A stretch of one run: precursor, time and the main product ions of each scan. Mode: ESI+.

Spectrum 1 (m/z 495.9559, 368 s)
	133.085 928
	177.112 394
	185.128 192
	195.123 102
	221.138 83
	239.149 85
	283.175 112
	284.196 106
	388.256 95
	491.837 466
	492.338 999
	492.841 262
	493.341 108
	495.959 121

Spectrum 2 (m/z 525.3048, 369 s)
	113.059 66
	131.070 74
	133.085 999
	134.089 48
	155.070 45
	175.096 62
	177.112 359
	221.138 95
	239.149 61
	283.176 60
	287.149 44
	327.202 54
	371.227 64
	525.305 159

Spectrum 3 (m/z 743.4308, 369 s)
	131.069 88
	133.085 999
	134.088 74
	155.071 55
	177.112 417
	178.115 74
	221.138 92
	239.149 82
	265.163 55
	283.176 59
	327.203 75
	335.747 205
	371.226 68
	463.255 57

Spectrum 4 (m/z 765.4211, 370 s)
	113.059 58
	131.069 68
	133.085 999
	134.089 53
	155.070 59
	177.112 422
	178.115 52
	221.139 141
	239.150 56
	283.176 72
	327.201 78
	343.161 50
	371.228 74
	765.418 329

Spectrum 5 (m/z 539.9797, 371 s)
	113.059 55
	131.070 62
	133.085 999
	134.089 66
	155.098 52
	175.096 56
	177.112 332
	195.122 61
	221.138 115
	239.149 68
	287.149 48
	327.202 55
	415.255 51
	539.982 115

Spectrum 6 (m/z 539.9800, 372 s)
	113.059 61
	131.070 51
	133.085 999
	134.089 54
	175.096 61
	177.112 391
	195.123 60
	221.139 112
	239.149 63
	283.175 65
	327.202 65
	371.227 62
	415.253 68
	539.983 206

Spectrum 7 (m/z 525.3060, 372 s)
	131.070 53
	133.085 999
	134.089 61
	175.097 64
	177.112 413
	195.123 53
	221.139 117
	239.149 78
	283.176 70
	327.202 83
	371.229 71
	415.254 72
	459.280 59
	525.310 163

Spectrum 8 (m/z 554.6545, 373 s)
	113.058 59
	131.069 67
	133.085 999
	134.089 64
	155.070 63
	175.097 50
	177.112 383
	221.138 115
	239.149 64
	283.176 64
	327.201 57
	415.253 71
	459.278 55
	554.649 118

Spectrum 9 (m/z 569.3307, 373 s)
	113.059 46
	131.069 51
	133.085 999
	134.089 58
	155.099 58
	177.112 405
	221.139 116
	239.149 47
	283.175 76
	285.076 58
	326.244 99
	327.202 57
	415.253 57
	569.322 93

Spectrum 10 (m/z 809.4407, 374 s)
	131.070 80
	133.086 999
	134.089 65
	175.096 59
	177.112 426
	221.138 102
	239.149 48
	265.164 57
	283.175 51
	327.203 59
	371.227 72
	375.201 49
	807.463 53
	809.440 608

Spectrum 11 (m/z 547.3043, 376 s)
	99.043 101
	133.085 999
	166.088 99
	177.112 294
	221.136 123
	283.175 137
	286.142 206
	305.157 103
	437.235 143
	481.262 112
	525.288 142
	544.370 193
	545.623 145
	547.296 445

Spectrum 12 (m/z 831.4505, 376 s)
	95.048 46
	113.060 44
	131.070 89
	133.085 999
	175.097 72
	177.112 490
	221.139 105
	239.150 67
	265.165 85
	309.191 57
	327.203 73
	415.254 40
	829.475 48
	831.453 604

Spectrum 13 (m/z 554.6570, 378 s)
	113.058 67
	131.070 63
	133.085 999
	134.089 64
	177.112 481
	221.138 159
	239.150 60
	283.175 72
	327.203 83
	371.229 61
	415.252 70
	459.282 83
	503.302 68
	554.662 124

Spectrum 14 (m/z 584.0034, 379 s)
	131.070 58
	133.085 999
	134.090 58
	175.096 52
	177.112 372
	221.139 116
	265.165 51
	283.176 54
	303.099 61
	327.202 61
	371.227 53
	459.278 48
	503.305 50
	584.007 142

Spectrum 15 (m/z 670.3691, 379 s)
	102.066 210
	124.080 236
	131.070 86
	133.085 999
	134.088 63
	146.093 90
	155.098 261
	168.108 71
	177.112 604
	199.125 162
	221.139 174
	243.151 127
	265.164 90
	670.374 485

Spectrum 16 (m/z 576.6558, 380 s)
	131.070 78
	133.085 999
	144.076 83
	177.112 330
	221.138 117
	239.147 81
	265.166 83
	349.184 75
	371.224 84
	437.236 99
	481.263 108
	569.314 136
	574.638 80
	576.648 455

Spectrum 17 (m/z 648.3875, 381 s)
	131.069 86
	133.085 999
	144.076 105
	147.081 162
	155.099 100
	166.090 127
	177.112 419
	221.138 136
	401.113 87
	481.264 107
	482.265 88
	525.286 118
	605.993 166
	633.129 108

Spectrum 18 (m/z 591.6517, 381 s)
	131.070 95
	133.085 999
	144.076 124
	177.112 355
	221.138 95
	283.175 94
	303.099 110
	311.125 100
	327.201 79
	393.209 86
	481.263 109
	525.288 112
	589.317 97
	591.655 447

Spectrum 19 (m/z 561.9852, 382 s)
	102.066 128
	133.085 749
	147.064 155
	155.100 229
	160.044 122
	177.113 318
	188.099 127
	271.132 622
	272.138 183
	281.113 207
	320.190 999
	326.243 138
	558.295 248
	560.246 121

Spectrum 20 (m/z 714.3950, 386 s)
	102.066 189
	124.080 196
	133.085 999
	146.093 111
	155.099 214
	168.106 91
	175.096 83
	177.112 553
	199.125 208
	221.138 202
	243.152 116
	265.165 86
	430.147 164
	714.399 501

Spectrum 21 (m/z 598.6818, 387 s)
	131.069 42
	133.085 388
	155.098 49
	175.095 73
	177.112 232
	221.137 49
	254.143 34
	283.173 38
	311.125 999
	312.128 200
	326.173 42
	329.137 48
	459.277 38
	503.305 34

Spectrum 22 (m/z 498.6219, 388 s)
	102.066 326
	124.080 376
	133.086 999
	144.076 419
	146.093 230
	155.099 330
	166.090 520
	177.112 633
	188.104 427
	199.125 206
	210.116 299
	221.139 337
	232.130 207
	243.152 130

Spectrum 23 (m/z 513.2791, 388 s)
	102.067 210
	124.080 223
	133.085 839
	144.076 425
	146.093 123
	155.099 189
	166.090 389
	177.112 440
	188.103 248
	199.125 153
	210.116 201
	221.138 209
	232.129 170
	513.282 999

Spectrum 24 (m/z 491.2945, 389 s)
	102.066 341
	124.080 304
	133.085 999
	134.089 90
	146.093 275
	155.098 448
	168.107 98
	177.112 709
	199.125 337
	221.138 344
	243.152 182
	265.164 84
	487.186 100
	488.190 84

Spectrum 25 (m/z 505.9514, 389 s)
	102.067 336
	111.072 53
	117.091 50
	124.080 379
	133.085 999
	134.088 52
	146.093 226
	155.099 394
	168.107 103
	177.112 622
	199.125 280
	221.139 312
	243.152 150
	265.164 109

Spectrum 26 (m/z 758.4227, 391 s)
	102.066 267
	133.085 999
	155.097 225
	177.112 664
	199.126 203
	210.116 123
	221.140 335
	243.151 178
	293.128 176
	295.148 179
	295.181 118
	449.191 267
	489.182 132
	758.427 310

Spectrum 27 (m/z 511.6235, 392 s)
	102.066 350
	103.038 155
	124.080 232
	133.085 999
	144.076 471
	146.095 176
	155.098 262
	166.091 327
	177.112 649
	188.102 271
	199.125 173
	210.116 205
	221.139 221
	265.164 124

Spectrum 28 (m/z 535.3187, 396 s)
	102.066 353
	124.080 369
	131.070 68
	133.085 999
	146.093 257
	155.099 488
	168.107 97
	177.112 613
	190.119 53
	199.125 345
	221.139 433
	243.151 199
	265.165 133
	309.191 66

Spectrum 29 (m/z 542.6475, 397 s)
	102.067 328
	124.079 346
	133.085 999
	144.077 358
	146.093 207
	155.099 271
	166.090 466
	168.106 182
	177.112 696
	188.102 267
	210.117 251
	221.138 479
	232.130 248
	542.648 145

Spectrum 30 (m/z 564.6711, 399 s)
	102.066 263
	117.090 61
	124.080 361
	133.085 999
	144.076 56
	146.093 193
	155.099 430
	168.107 88
	177.112 677
	199.125 281
	221.138 367
	243.152 221
	265.164 137
	309.190 53

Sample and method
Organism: Photorhabdus or Xenorhabdus
Acquired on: impact
Preparation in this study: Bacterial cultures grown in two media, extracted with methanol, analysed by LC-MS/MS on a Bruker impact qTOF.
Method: Bruker impact qTOF LC-MS/MS
Extract: methanol
Material: bacterial culture extract
Dataset: PhotoXeno Thai screen
Tags: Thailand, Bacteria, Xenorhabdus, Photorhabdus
